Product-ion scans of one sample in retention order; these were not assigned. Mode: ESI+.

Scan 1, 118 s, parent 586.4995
586.5007 (9), 577.4755 (7), 577.4133 (15), 577.3632 (2), 577.3331 (5), 575.4711 (2), 575.4136 (100), 575.3073 (2), 563.4279 (41), 549.3669 (6), 549.2842 (5), 532.3832 (4), 532.3371 (27), 532.2728 (6), 480.3427 (10), 473.2602 (14), 457.1504 (7), 339.2513 (7), 327.2874 (3), 299.2562 (3)

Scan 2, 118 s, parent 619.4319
619.4354 (15), 614.4822 (100), 597.4554 (2), 575.4128 (4), 563.4288 (2), 415.2532 (27), 177.1117 (4), 133.0856 (4)

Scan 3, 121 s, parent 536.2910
536.2901 (2), 526.4293 (100), 519.4044 (3), 509.4059 (9), 501.3935 (3), 491.2307 (4), 435.1685 (14), 327.2010 (38), 283.1739 (2), 229.0022 (5), 177.1117 (3), 133.0856 (4)

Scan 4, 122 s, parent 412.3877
412.3879 (6), 391.3613 (7), 391.3529 (8), 391.3082 (5), 391.2839 (18), 376.3151 (66), 336.3247 (35), 319.2940 (18), 303.2300 (64), 301.2910 (6), 285.2206 (12), 267.2007 (11), 247.1657 (5), 209.0809 (8), 199.1465 (5), 191.0725 (7), 175.1479 (6), 169.1021 (15), 167.0326 (11), 151.0964 (7), 149.0231 (100), 59.0623 (67)

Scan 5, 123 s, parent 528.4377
528.4373 (41), 511.4095 (3), 482.4042 (100), 482.3580 (15), 465.3770 (17), 329.2065 (8), 328.2035 (7), 327.2030 (3), 283.1749 (53), 239.1500 (2), 177.1124 (5), 134.0892 (2), 133.0857 (7)

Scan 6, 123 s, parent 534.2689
534.2746 (32), 531.3854 (100), 531.2723 (19), 531.1649 (3), 528.4356 (15), 489.2179 (3), 482.4029 (13), 482.3593 (4), 478.2092 (3), 475.2686 (9), 433.1530 (57), 377.0905 (9), 335.1777 (2), 321.0287 (3), 283.1745 (3), 244.9982 (2)

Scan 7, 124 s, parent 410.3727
410.3761 (15), 353.3266 (14), 353.1929 (73), 336.3006 (20), 208.1724 (3), 159.0198 (2), 147.1144 (21), 59.0626 (100)

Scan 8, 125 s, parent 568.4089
568.4074 (2), 548.3674 (13), 548.3050 (24), 531.2737 (100), 510.3557 (27), 492.3451 (3), 489.2402 (4), 411.1801 (5), 397.1993 (9), 307.1165 (3), 263.1286 (12), 235.1477 (2), 184.0730 (5), 133.0652 (6), 119.0856 (12)

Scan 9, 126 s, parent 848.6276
848.6282 (31), 635.3807 (3), 589.4437 (3), 589.3262 (100), 576.3318 (10), 531.2704 (7)

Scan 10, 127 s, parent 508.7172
443.3337 (100), 438.3763 (14), 421.3524 (7), 239.1487 (7)

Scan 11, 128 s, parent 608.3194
608.3223 (9), 573.4521 (2), 532.3359 (100), 532.2761 (12), 508.3748 (4), 473.2615 (52), 443.3334 (4), 327.2894 (4)

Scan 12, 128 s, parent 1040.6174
1040.6215 (15), 608.3215 (3), 532.3364 (10), 510.3545 (100), 473.2627 (4)

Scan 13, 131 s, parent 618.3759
618.3773 (100), 604.4583 (1), 604.3624 (7), 531.2756 (2), 511.3574 (51), 511.1978 (16), 510.3587 (2), 493.3465 (4), 489.2151 (1), 455.1337 (7), 184.0736 (3), 88.1131 (26)

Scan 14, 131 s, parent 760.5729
760.5762 (100), 743.5483 (1), 618.4763 (54), 618.3768 (43), 618.1851 (1), 604.3612 (2), 547.3318 (12), 511.3579 (9), 511.1958 (4), 455.1363 (1), 177.1117 (3), 133.0856 (4)

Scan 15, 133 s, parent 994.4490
994.4479 (3), 716.5490 (100), 632.3913 (3), 553.2551 (14), 506.2426 (4), 503.3043 (19), 489.2139 (11), 433.1516 (4)

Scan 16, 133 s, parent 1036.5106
1036.5054 (31), 994.4503 (7), 716.5494 (70), 553.2546 (9), 548.2979 (50), 547.2675 (3), 531.2725 (100), 506.3582 (2), 506.2424 (7), 503.3054 (8), 489.2152 (17), 433.1528 (6), 411.1778 (3), 397.2001 (6), 377.0919 (3), 119.0851 (5)

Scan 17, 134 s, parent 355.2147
331.2152 (70), 313.2014 (100), 295.1944 (17), 295.1844 (4), 274.2756 (44), 137.0931 (3), 121.1056 (5), 56.9674 (8)

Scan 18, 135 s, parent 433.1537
433.1516 (31), 422.3822 (7), 415.3098 (2), 415.2783 (10), 399.3068 (100), 377.1010 (3), 377.0855 (7), 373.2621 (6), 355.2791 (20), 355.2476 (3), 355.2163 (3), 335.1720 (5), 331.2158 (17), 321.0273 (5), 313.2045 (13), 279.1143 (4), 223.0501 (4), 195.1226 (3), 147.1155 (3)

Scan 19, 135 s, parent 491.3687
491.3660 (14), 433.1506 (36), 422.3825 (8), 415.2738 (5), 399.3059 (100), 377.0906 (16), 373.2596 (5), 373.2188 (3), 355.2786 (16), 355.2499 (4), 335.1787 (3), 331.2129 (10), 321.0286 (7), 313.2016 (10), 279.1193 (4), 241.0602 (2), 239.1595 (2), 223.0523 (6), 215.1431 (5), 195.1244 (2), 147.1178 (3)

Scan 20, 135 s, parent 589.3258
589.3260 (100), 576.3297 (37), 569.4149 (2), 569.2284 (8), 548.3006 (2), 531.2728 (40), 411.1803 (2), 397.2013 (5), 307.1187 (1), 263.1281 (5), 133.0650 (1), 119.0854 (3), 59.0633 (23)

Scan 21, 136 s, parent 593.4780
593.4738 (21), 589.4302 (14), 589.3255 (100), 576.3278 (25), 575.4642 (2), 569.4150 (3), 569.2255 (5), 558.4620 (2), 531.2720 (23), 397.1994 (2)

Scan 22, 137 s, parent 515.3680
383.3335 (41), 383.1961 (100), 301.1986 (7), 265.1766 (5), 247.1680 (20), 159.0140 (4), 157.1083 (7), 147.1164 (9), 147.0814 (17), 135.0172 (5), 119.0884 (6)

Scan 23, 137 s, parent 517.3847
517.3821 (100), 515.3845 (9), 515.3610 (20), 515.3377 (2), 461.1824 (3), 458.2993 (3), 383.3491 (3), 383.3276 (38), 383.2262 (8), 383.1952 (37), 321.2390 (12), 303.2272 (8), 301.2134 (8), 291.1946 (4), 273.1766 (6), 265.1809 (7), 247.1628 (3), 239.1630 (16), 237.1462 (21), 211.0530 (3), 147.0753 (5), 141.0921 (2)

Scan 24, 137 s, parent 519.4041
519.3972 (39), 517.4238 (4), 517.3841 (100), 515.3900 (3), 515.3636 (21), 515.3323 (3), 461.1839 (5), 383.3288 (14), 383.1954 (33), 321.2391 (11), 303.2274 (11), 301.2169 (4), 293.2016 (5), 273.2079 (6), 265.1881 (3), 247.1657 (4), 243.1328 (3), 239.1622 (12), 238.1575 (4), 237.1437 (29), 223.0538 (3), 219.1375 (4)

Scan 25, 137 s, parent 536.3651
519.4006 (58), 519.3159 (9), 519.2654 (5), 517.3832 (100), 515.3949 (3), 515.3684 (16), 502.3821 (5), 501.3941 (5), 461.1845 (3), 405.1203 (3), 383.3303 (15), 383.1949 (31), 355.2670 (4), 321.2398 (8), 303.2282 (9), 301.2078 (6), 265.1756 (6), 239.1602 (12), 237.1452 (22), 219.1321 (4), 195.0397 (3), 184.0730 (8)

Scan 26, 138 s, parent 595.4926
595.4860 (14), 592.4591 (51), 592.3370 (9), 577.4808 (16), 575.4651 (9), 560.4846 (6), 559.4694 (10), 557.4532 (19), 546.4171 (5), 546.3508 (100), 536.3651 (7), 519.4004 (14), 517.3832 (27), 515.3658 (7), 487.2778 (33), 435.3503 (3), 405.3719 (4), 391.3535 (3), 383.1984 (9), 341.3034 (10), 279.2331 (6), 237.1452 (4)

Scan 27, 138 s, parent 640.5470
640.5471 (48), 633.4490 (100), 628.4953 (94), 617.4724 (50), 611.4721 (3), 595.4883 (5), 577.4790 (12), 573.4130 (4), 559.4670 (6), 415.2526 (21), 279.2311 (3)

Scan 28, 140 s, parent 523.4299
523.4242 (16), 505.4234 (39), 488.1414 (5), 449.3924 (24), 449.3612 (73), 449.2876 (6), 413.3411 (10), 378.3549 (13), 378.2664 (43), 355.2785 (4), 355.1069 (9), 350.3250 (38), 337.2695 (5), 333.3021 (62), 291.2414 (5), 263.2361 (27), 245.2252 (17), 185.0714 (6), 184.0713 (40), 151.0956 (100), 133.0981 (11), 59.0630 (11)

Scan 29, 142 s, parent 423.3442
423.3412 (58), 395.2041 (6), 377.3472 (6), 377.2816 (36), 377.2663 (70), 311.2550 (100), 292.9885 (15), 274.9712 (5), 195.1210 (8)

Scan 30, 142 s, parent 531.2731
531.2713 (89), 482.4056 (10), 482.3600 (11), 482.3267 (5), 465.2184 (7), 423.3424 (17), 411.1804 (4), 397.2003 (9), 377.2658 (23), 341.3028 (22), 331.1441 (21), 311.2550 (12), 307.1175 (3), 283.1729 (7), 263.1260 (4), 237.1634 (3), 235.1474 (21), 223.1457 (4), 220.1252 (8), 135.0805 (3), 133.0643 (21), 119.0853 (100)

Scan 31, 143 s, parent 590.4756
573.4490 (6), 555.4377 (2), 540.4454 (100), 531.2718 (4), 523.4196 (9), 505.4253 (2), 327.2010 (39), 177.1108 (3), 133.0861 (2), 59.0627 (4)

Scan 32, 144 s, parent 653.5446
653.5445 (100), 650.4373 (88), 650.3739 (2), 590.4326 (45), 590.3314 (29), 573.4503 (8), 555.4363 (3), 540.4456 (67), 531.2888 (2), 523.4205 (3), 505.4234 (2), 327.2023 (13), 184.0736 (25), 59.0628 (39)

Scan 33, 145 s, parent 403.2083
391.3628 (5), 391.3014 (11), 391.2749 (7), 331.1484 (15), 279.1634 (5), 236.1180 (4), 235.1463 (11), 234.1356 (11), 220.1246 (18), 220.1166 (4), 209.0784 (8), 191.0858 (4), 167.0325 (10), 150.0271 (4), 149.0231 (100)

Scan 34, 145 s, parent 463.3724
463.3750 (57), 403.3003 (41), 403.2110 (31), 391.3321 (3), 391.2819 (6), 380.1779 (3), 337.3345 (8), 331.1548 (5), 331.1454 (29), 289.2479 (5), 236.1158 (6), 235.1463 (11), 220.1264 (26), 219.1152 (4), 209.0751 (13), 191.0683 (10), 175.1453 (4), 167.0360 (26), 151.8217 (3), 149.0227 (100), 59.0646 (10)

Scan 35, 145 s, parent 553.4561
548.3578 (32), 548.3030 (7), 545.4008 (100), 531.2720 (75), 489.2840 (12), 488.2814 (5), 463.3774 (9), 411.1801 (5), 403.2129 (3), 397.2003 (10), 307.1150 (3), 263.1282 (11), 235.1471 (3), 133.0639 (6), 119.0851 (5), 59.0625 (2)

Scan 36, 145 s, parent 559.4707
559.4713 (11), 553.4471 (3), 553.3256 (2), 553.2561 (65), 548.4136 (4), 548.3600 (34), 548.2983 (5), 547.3446 (3), 546.3553 (3), 545.4014 (100), 545.3386 (3), 531.2719 (72), 489.2853 (13), 488.2851 (8), 487.2769 (2), 463.3730 (8), 411.1736 (5), 403.2108 (2), 397.1958 (8), 307.1162 (4), 263.1278 (7)

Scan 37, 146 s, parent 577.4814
577.4796 (39), 559.4670 (37), 559.3446 (5), 559.1753 (7), 553.2540 (82), 548.4341 (5), 548.3570 (43), 548.3009 (7), 545.4026 (100), 541.4666 (5), 532.2703 (12), 531.2751 (79), 489.2851 (15), 488.2901 (8), 463.3731 (7), 411.1741 (5), 397.2014 (10), 391.3573 (4), 375.3603 (4), 263.1255 (5), 120.0906 (7), 119.0853 (13)

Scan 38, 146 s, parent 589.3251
589.3254 (63), 577.4830 (57), 577.3367 (20), 559.4695 (46), 559.3972 (8), 559.1812 (10), 553.4560 (6), 553.2552 (78), 548.3565 (41), 548.2947 (11), 547.3630 (7), 545.4014 (100), 532.2815 (18), 531.2715 (83), 529.5895 (7), 489.2824 (20), 463.3734 (12), 397.1981 (7), 391.3520 (6), 339.2228 (6), 263.1289 (9), 59.0628 (38)

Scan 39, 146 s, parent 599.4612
599.4605 (35), 589.4312 (100), 589.3260 (32), 577.4801 (21), 577.3330 (7), 559.4697 (17), 553.2543 (35), 548.3605 (16), 545.4001 (38), 541.4623 (3), 532.2736 (9), 531.2725 (30), 489.2843 (4), 463.3757 (3), 411.1790 (3), 397.1998 (4), 263.2409 (2), 263.1270 (3)

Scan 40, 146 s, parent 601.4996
601.4999 (44), 599.4648 (76), 599.2264 (4), 589.4790 (3), 589.4291 (100), 589.3301 (35), 581.5046 (4), 577.5117 (4), 577.4786 (26), 577.3339 (4), 559.4734 (15), 553.4460 (4), 553.2547 (34), 548.3909 (4), 548.3537 (12), 548.3044 (9), 545.3976 (48), 532.2791 (8), 531.2734 (33), 489.2853 (11), 397.2003 (4), 318.2666 (4)

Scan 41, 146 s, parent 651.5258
601.5002 (88), 601.4283 (5), 599.4636 (65), 599.3975 (6), 589.4282 (100), 589.3253 (37), 577.4794 (20), 577.3394 (10), 559.4681 (18), 559.4298 (4), 553.2562 (34), 548.3563 (25), 545.3997 (46), 532.2767 (10), 531.2700 (32), 489.2792 (14), 488.2787 (6), 463.3746 (5), 321.2661 (6), 317.2110 (4), 184.0731 (7), 59.0635 (4)

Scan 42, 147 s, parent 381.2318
381.2341 (7), 357.2406 (38), 339.2181 (67), 327.2293 (100), 327.0793 (43), 321.1997 (14), 300.2923 (13), 233.0410 (10), 213.0903 (10), 201.1283 (10), 187.0040 (12), 174.9968 (13), 171.0306 (11), 169.0596 (9), 168.0618 (2), 155.0788 (15), 153.0687 (17), 152.0611 (8), 135.0830 (12)

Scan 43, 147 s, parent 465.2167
381.2749 (20), 381.2368 (10), 362.2393 (5), 357.2332 (21), 339.2221 (100), 331.1472 (7), 327.2252 (95), 327.0711 (7), 300.2994 (11), 300.2869 (20), 237.1591 (8), 235.1617 (15), 235.1503 (26), 228.1012 (8), 223.1469 (10), 217.0706 (8), 119.0851 (6)

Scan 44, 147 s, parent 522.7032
501.3737 (100), 499.7799 (2), 496.4193 (54), 496.3409 (5), 479.3928 (11), 339.2192 (4), 283.1750 (33), 184.0729 (3), 177.1098 (2)

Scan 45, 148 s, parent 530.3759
530.3806 (38), 522.3556 (13), 501.3762 (100), 496.4213 (61), 496.3362 (7), 479.3949 (11), 471.3064 (14), 381.2909 (2), 381.2646 (3), 339.2168 (2), 283.1759 (30), 184.0746 (5)

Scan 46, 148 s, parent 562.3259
562.3261 (25), 546.3532 (100), 503.2550 (4), 501.3783 (2), 487.2794 (82), 443.2542 (2), 341.3053 (7), 146.9817 (3)

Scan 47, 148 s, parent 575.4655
575.4651 (5), 562.3793 (3), 562.3261 (47), 546.3514 (100), 503.2539 (11), 501.3758 (4), 487.2777 (73), 341.3067 (7)

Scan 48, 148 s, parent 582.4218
582.4272 (11), 575.4616 (6), 562.3245 (38), 557.4542 (3), 546.3525 (80), 524.3715 (100), 506.3618 (4), 503.2521 (7), 487.2794 (49), 341.3038 (4), 184.0733 (16)

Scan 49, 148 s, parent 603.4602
603.4634 (5), 582.4239 (11), 562.3708 (2), 562.3257 (18), 546.4072 (3), 546.3515 (47), 524.3692 (100), 506.3599 (7), 503.2479 (4), 487.2774 (28), 341.3027 (4), 339.2194 (6), 184.0727 (17)

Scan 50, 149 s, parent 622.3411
622.3367 (26), 603.5154 (5), 603.4659 (9), 582.4190 (6), 575.4705 (4), 562.3724 (3), 562.3262 (22), 546.3967 (3), 546.3550 (36), 524.3700 (100), 506.3617 (7), 487.2809 (29), 339.2196 (11), 321.2162 (2), 184.0734 (16)

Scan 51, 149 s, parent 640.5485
640.5508 (40), 622.5234 (8), 622.4116 (16), 622.3362 (36), 603.5168 (4), 603.4719 (11), 582.4229 (10), 577.4764 (8), 575.4642 (4), 562.3235 (24), 559.4686 (4), 546.3889 (2), 546.3512 (36), 524.3687 (100), 506.3561 (7), 503.2538 (6), 487.2779 (31), 381.2605 (4), 339.2196 (8), 297.2436 (5), 279.2313 (3), 184.0720 (12)

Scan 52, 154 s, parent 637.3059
637.3045 (100), 581.2418 (50), 525.1785 (15), 469.1164 (2), 393.0851 (4), 337.0226 (4)

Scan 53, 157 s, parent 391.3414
195.1328 (15), 167.0312 (14), 149.0250 (100), 133.0979 (12), 89.0609 (5), 57.0795 (4), 57.0705 (12)

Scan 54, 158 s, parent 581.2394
581.2402 (15), 524.3698 (100), 506.3575 (12), 341.3017 (2), 184.0731 (34)

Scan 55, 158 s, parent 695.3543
695.3571 (72), 659.2861 (100), 59.0631 (10)

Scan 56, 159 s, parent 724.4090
724.4088 (100), 695.3563 (58), 659.2855 (28), 637.3035 (1), 88.1133 (22)

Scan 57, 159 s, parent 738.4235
738.4205 (44), 724.4074 (100), 695.3550 (24), 659.2840 (11), 637.3013 (9), 581.2411 (4), 102.1283 (10)

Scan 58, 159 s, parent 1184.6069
1184.5947 (40), 738.4191 (17), 724.4070 (18), 695.3567 (4), 659.2823 (2), 637.3036 (8), 548.2990 (12), 531.2729 (100), 397.1997 (4), 119.0852 (2)

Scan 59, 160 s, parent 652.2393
637.2972 (11), 635.2870 (100), 579.2286 (4), 361.1538 (4), 185.0780 (5), 184.0711 (17), 119.0895 (2)

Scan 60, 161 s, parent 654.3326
654.3257 (21), 639.5461 (6), 639.3362 (8), 639.1444 (11), 638.9471 (12), 638.7789 (5), 638.7375 (5), 638.5834 (3), 638.3604 (13), 637.2995 (100), 635.2661 (5), 582.8148 (3), 582.2498 (3), 581.2379 (68), 525.1762 (25), 469.1157 (6), 393.0847 (9), 337.0226 (7)

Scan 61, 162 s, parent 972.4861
972.4796 (17), 655.3331 (5), 654.3292 (31), 638.3091 (18), 637.3016 (100), 581.2403 (14), 525.1778 (3)

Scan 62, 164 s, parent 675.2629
675.2582 (100), 637.3036 (78), 581.2396 (66), 525.1783 (22), 469.1160 (4), 393.0853 (7), 337.0231 (7)

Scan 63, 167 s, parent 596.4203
596.4149 (66), 579.4946 (21), 578.4845 (6), 561.4843 (100), 560.4716 (3), 543.4760 (30), 543.3671 (9), 533.4520 (2), 525.4648 (10), 468.3598 (4), 449.3599 (3), 427.3548 (3), 419.3849 (2), 403.3561 (50), 331.2846 (5), 331.2057 (2), 313.2736 (17), 279.2311 (8), 141.0174 (2), 137.0592 (16)

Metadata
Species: Homo sapiens
Material: plasma
Title: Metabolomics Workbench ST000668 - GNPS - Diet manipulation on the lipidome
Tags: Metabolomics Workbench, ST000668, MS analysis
